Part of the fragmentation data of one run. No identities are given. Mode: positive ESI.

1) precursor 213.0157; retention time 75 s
97.992 (10),
98.993 (6),
100.998 (6),
106.998 (12),
107.994 (8),
116.004 (53),
125.007 (10),
133.974 (6),
134.980 (11),
135.053 (7),
137.001 (100),
137.085 (8),
145.967 (10),
146.006 (69),
147.001 (15),
149.085 (7),
152.987 (5),
165.092 (6),
167.105 (7),
170.991 (7),
176.006 (39),
183.947 (6)

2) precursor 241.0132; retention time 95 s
135.925 (8),
151.079 (9),
151.953 (8),
162.947 (10),
162.973 (100),
163.974 (9),
164.967 (8),
165.090 (7),
171.022 (8),
175.082 (13),
180.061 (8),
180.983 (46),
185.972 (9),
188.988 (9),
189.133 (8),
191.014 (10),
195.078 (7),
198.996 (23),
203.056 (9),
205.060 (10),
218.096 (7),
223.221 (7)

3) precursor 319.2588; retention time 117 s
134.955 (8),
134.980 (7),
144.952 (11),
147.950 (10),
150.949 (9),
162.973 (100),
164.970 (15),
165.177 (8),
166.959 (9),
176.922 (8),
179.970 (9),
180.957 (9),
180.985 (30),
183.115 (8),
219.176 (10),
235.033 (9),
240.986 (89),
241.981 (12),
242.984 (19),
317.173 (11),
317.210 (12),
317.272 (10)

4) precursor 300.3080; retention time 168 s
121.068 (92),
145.939 (68),
171.125 (78),
173.143 (68),
174.105 (68),
209.130 (91),
219.092 (95),
221.053 (94),
225.120 (88),
236.146 (100),
240.983 (72),
247.062 (74),
258.982 (77),
260.861 (77),
264.090 (92),
264.236 (80),
269.064 (71),
275.202 (69),
280.119 (77),
280.162 (68),
285.086 (71),
285.745 (92)

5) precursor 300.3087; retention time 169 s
140.143 (100),
147.990 (17),
162.972 (23),
175.109 (18),
179.961 (18),
180.987 (17),
183.054 (22),
197.975 (18),
214.108 (18),
220.099 (20),
223.093 (23),
223.947 (28),
229.117 (17),
239.235 (23),
255.066 (18),
257.249 (29),
262.151 (19),
263.735 (23),
264.233 (23),
283.098 (24),
291.766 (19),
292.113 (18)

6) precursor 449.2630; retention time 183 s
150.112 (45),
175.069 (44),
233.110 (55),
238.112 (41),
259.787 (37),
286.164 (39),
291.117 (47),
317.134 (83),
319.189 (55),
345.165 (54),
353.148 (45),
357.160 (48),
361.194 (48),
369.191 (51),
371.142 (69),
412.288 (52),
415.210 (100),
416.224 (38),
417.183 (62),
418.233 (43),
447.193 (56),
447.233 (88)

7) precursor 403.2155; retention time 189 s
117.067 (32),
146.073 (21),
173.063 (21),
187.074 (28),
193.086 (27),
195.102 (26),
209.135 (37),
229.095 (23),
238.917 (22),
245.085 (22),
301.141 (26),
325.160 (27),
327.155 (45),
341.212 (23),
355.187 (38),
357.154 (30),
359.154 (24),
362.756 (21),
371.144 (100),
372.156 (26),
401.154 (24),
401.230 (68)

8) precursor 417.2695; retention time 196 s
133.103 (21),
175.119 (23),
180.080 (21),
229.123 (43),
233.152 (28),
282.113 (22),
301.176 (25),
303.116 (21),
305.142 (23),
309.125 (25),
317.032 (23),
330.170 (36),
339.157 (68),
354.179 (21),
359.218 (22),
368.142 (23),
371.183 (38),
385.197 (100),
396.158 (21),
399.231 (28),
414.294 (22),
415.212 (52)

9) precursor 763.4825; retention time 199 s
283.133 (9),
303.112 (11),
337.140 (70),
338.141 (12),
339.154 (22),
340.158 (11),
351.155 (10),
352.159 (10),
353.167 (17),
365.192 (26),
369.166 (100),
370.169 (46),
371.181 (12),
385.195 (28),
386.195 (10),
415.209 (9),
416.215 (8),
417.224 (89),
418.226 (26),
419.233 (12),
422.675 (8),
423.197 (12)

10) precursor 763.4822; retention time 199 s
205.083 (8),
207.096 (17),
311.131 (8),
337.141 (75),
338.147 (18),
339.152 (9),
353.170 (12),
365.193 (29),
366.199 (12),
367.186 (11),
369.167 (100),
370.169 (20),
371.177 (18),
383.179 (14),
385.200 (34),
386.201 (18),
415.208 (12),
417.226 (100),
418.226 (33),
419.196 (8),
419.238 (8),
423.195 (15)

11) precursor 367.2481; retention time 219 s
135.041 (7),
137.092 (7),
138.061 (7),
165.054 (7),
166.095 (11),
187.075 (8),
195.098 (9),
206.090 (8),
207.099 (100),
209.121 (10),
221.115 (38),
222.119 (9),
261.105 (8),
267.120 (9),
279.121 (20),
289.177 (26),
317.213 (8),
325.138 (9),
333.204 (44),
334.211 (7),
349.195 (11),
365.191 (7)

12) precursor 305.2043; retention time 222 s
95.054 (8),
121.066 (10),
151.060 (8),
153.022 (7),
162.097 (7),
178.096 (7),
181.086 (9),
191.108 (8),
196.089 (7),
204.113 (15),
217.116 (9),
218.128 (100),
219.132 (21),
247.130 (8),
250.118 (14),
251.126 (9),
259.133 (24),
260.134 (8),
267.060 (11),
273.188 (9),
303.156 (7),
303.222 (13)

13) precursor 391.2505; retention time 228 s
135.078 (13),
151.034 (8),
179.069 (12),
191.068 (100),
192.071 (17),
201.094 (8),
206.127 (8),
235.130 (36),
236.132 (8),
245.113 (39),
246.112 (12),
247.130 (50),
250.157 (8),
264.093 (10),
289.180 (14),
303.122 (10),
304.127 (9),
317.216 (10),
343.145 (8),
347.182 (9),
355.184 (11),
357.207 (9)

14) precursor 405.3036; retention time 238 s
149.095 (25),
157.095 (29),
189.086 (24),
206.007 (28),
218.056 (26),
225.092 (25),
231.030 (33),
231.108 (24),
234.125 (25),
235.057 (27),
247.164 (25),
261.081 (25),
302.863 (25),
321.139 (38),
323.100 (28),
327.147 (34),
361.172 (29),
383.091 (25),
391.089 (27),
402.228 (32),
403.129 (25),
403.243 (100)

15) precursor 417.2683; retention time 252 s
177.053 (52),
178.097 (43),
179.067 (40),
217.081 (51),
219.101 (71),
234.121 (39),
247.130 (35),
261.101 (44),
285.143 (50),
287.160 (45),
289.106 (39),
329.137 (100),
330.138 (39),
331.151 (91),
339.155 (31),
369.166 (40),
371.181 (54),
372.184 (39),
373.198 (39),
381.207 (37),
385.188 (45),
415.223 (37)

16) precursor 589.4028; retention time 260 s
135.078 (10),
149.124 (9),
178.096 (15),
179.040 (10),
189.089 (9),
195.134 (10),
219.097 (78),
223.061 (18),
231.045 (10),
231.091 (11),
236.102 (14),
287.162 (10),
289.174 (26),
289.205 (10),
290.188 (12),
305.140 (16),
307.186 (100),
308.190 (26),
323.153 (36),
324.157 (11),
341.164 (15),
423.725 (12)

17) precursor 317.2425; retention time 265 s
133.100 (19),
135.117 (20),
141.070 (20),
148.084 (19),
155.985 (23),
162.973 (21),
185.105 (19),
192.191 (21),
205.120 (19),
221.256 (20),
272.127 (20),
273.187 (19),
281.191 (19),
297.112 (21),
299.198 (100),
300.200 (46),
301.209 (30),
302.216 (19),
305.139 (20),
315.189 (80),
315.223 (29),
315.274 (21)

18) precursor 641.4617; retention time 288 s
170.930 (11),
188.075 (11),
195.113 (10),
213.038 (11),
227.105 (17),
229.080 (29),
246.157 (31),
253.113 (11),
268.139 (15),
287.160 (16),
315.185 (13),
331.184 (63),
333.204 (91),
334.201 (36),
335.217 (31),
337.170 (15),
355.184 (100),
356.192 (20),
357.205 (14),
470.297 (11),
479.273 (10),
639.380 (13)

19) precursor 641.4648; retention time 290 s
198.790 (4),
205.119 (5),
207.098 (8),
217.081 (4),
229.079 (12),
246.160 (20),
247.134 (4),
267.134 (5),
268.142 (5),
286.150 (4),
287.159 (5),
313.173 (5),
315.191 (14),
331.183 (11),
332.184 (7),
333.205 (100),
334.209 (20),
335.216 (10),
337.176 (12),
355.185 (28),
356.191 (4),
357.199 (5)

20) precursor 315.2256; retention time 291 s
105.068 (38),
107.081 (44),
117.065 (39),
119.086 (38),
125.132 (39),
131.087 (39),
142.073 (40),
167.039 (37),
167.106 (45),
179.123 (43),
185.132 (51),
189.122 (38),
207.126 (38),
211.065 (100),
221.159 (40),
227.053 (41),
229.071 (49),
243.171 (38),
246.968 (40),
248.086 (39),
271.119 (38),
313.181 (52)

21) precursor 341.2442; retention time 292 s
75.064 (40),
101.059 (36),
105.072 (38),
114.928 (36),
117.066 (36),
137.097 (37),
141.072 (41),
156.050 (34),
161.103 (37),
163.148 (34),
181.067 (38),
207.093 (57),
211.063 (41),
225.128 (34),
229.071 (56),
245.067 (42),
275.330 (42),
293.218 (40),
308.167 (38),
323.196 (100),
326.172 (51),
339.194 (95)

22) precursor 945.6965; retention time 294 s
211.062 (23),
223.063 (16),
229.075 (32),
247.086 (18),
269.104 (22),
291.124 (23),
307.125 (15),
307.158 (16),
309.137 (15),
325.172 (17),
331.157 (97),
332.160 (23),
343.172 (16),
349.168 (100),
350.174 (33),
355.181 (13),
367.181 (45),
383.171 (17),
519.301 (19),
599.357 (17),
617.372 (17),
635.383 (14)

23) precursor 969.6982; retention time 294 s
211.065 (11),
229.075 (14),
241.073 (22),
247.084 (11),
251.095 (13),
269.106 (18),
291.125 (46),
303.129 (18),
309.136 (25),
310.143 (14),
331.159 (77),
332.162 (25),
349.167 (100),
350.171 (19),
355.184 (22),
367.179 (33),
371.161 (13),
543.301 (13),
623.356 (15),
639.354 (12),
659.386 (21),
687.372 (13)

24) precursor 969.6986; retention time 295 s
211.111 (17),
223.112 (15),
229.129 (18),
251.150 (13),
269.165 (11),
291.191 (37),
309.207 (20),
331.232 (89),
332.235 (24),
333.233 (12),
349.247 (100),
350.250 (32),
367.262 (44),
543.423 (14),
583.461 (13),
623.499 (11),
624.518 (11),
641.519 (27),
657.523 (13),
659.528 (15),
663.512 (14),
687.536 (12)

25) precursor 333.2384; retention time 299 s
121.025 (4),
133.061 (5),
135.080 (5),
204.110 (4),
205.116 (5),
206.125 (14),
207.098 (31),
208.106 (5),
229.079 (5),
246.157 (7),
247.130 (100),
248.132 (13),
275.197 (11),
276.202 (4),
287.161 (17),
292.228 (7),
315.193 (11),
316.198 (5),
331.158 (5),
331.187 (5)

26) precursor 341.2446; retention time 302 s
106.074 (9),
120.081 (11),
135.113 (9),
137.093 (10),
147.117 (9),
149.132 (9),
167.083 (9),
171.046 (10),
173.051 (9),
173.158 (9),
207.099 (15),
229.114 (9),
283.154 (10),
286.825 (10),
291.195 (9),
301.215 (13),
318.973 (9),
321.255 (9),
323.199 (14),
324.205 (11),
331.159 (9),
339.195 (100)

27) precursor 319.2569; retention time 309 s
121.103 (26),
123.115 (23),
131.086 (42),
142.078 (23),
143.085 (35),
144.092 (23),
157.101 (37),
171.118 (67),
180.982 (29),
197.131 (32),
198.096 (28),
219.135 (39),
221.162 (42),
239.115 (23),
245.153 (35),
253.196 (26),
257.198 (25),
281.187 (32),
299.201 (62),
300.198 (54),
301.213 (49),
317.211 (100)

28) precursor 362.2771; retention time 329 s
94.953 (58),
107.093 (65),
129.064 (65),
174.136 (67),
191.070 (70),
196.123 (70),
203.128 (61),
205.038 (70),
213.140 (64),
226.956 (62),
237.134 (72),
251.037 (59),
262.115 (68),
275.152 (100),
276.974 (84),
288.198 (64),
291.124 (62),
309.248 (59),
318.995 (58),
329.167 (77),
339.165 (62),
359.221 (61)

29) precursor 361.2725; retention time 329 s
109.116 (9),
122.055 (8),
128.063 (8),
137.062 (8),
145.997 (8),
161.109 (7),
180.075 (7),
181.107 (7),
193.083 (8),
237.131 (10),
238.967 (8),
244.140 (7),
272.173 (8),
273.883 (10),
275.166 (16),
286.326 (10),
317.118 (7),
317.202 (8),
346.111 (7),
349.159 (8),
359.218 (100),
359.332 (8)

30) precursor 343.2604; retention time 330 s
107.048 (74),
120.081 (59),
131.107 (70),
195.096 (86),
223.996 (79),
233.046 (62),
243.212 (61),
247.087 (71),
249.149 (77),
250.055 (65),
277.172 (58),
281.038 (73),
281.188 (77),
282.087 (73),
283.237 (59),
295.181 (76),
297.184 (58),
299.170 (65),
308.258 (68),
325.210 (100),
327.195 (71),
341.203 (95)

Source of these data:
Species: Cyanobacteria
MS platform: maXis
Preparation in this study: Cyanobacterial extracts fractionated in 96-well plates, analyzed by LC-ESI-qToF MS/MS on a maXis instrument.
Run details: method: LC-ESI-qToF MS/MS, maXis
Project: Cyanobacteria
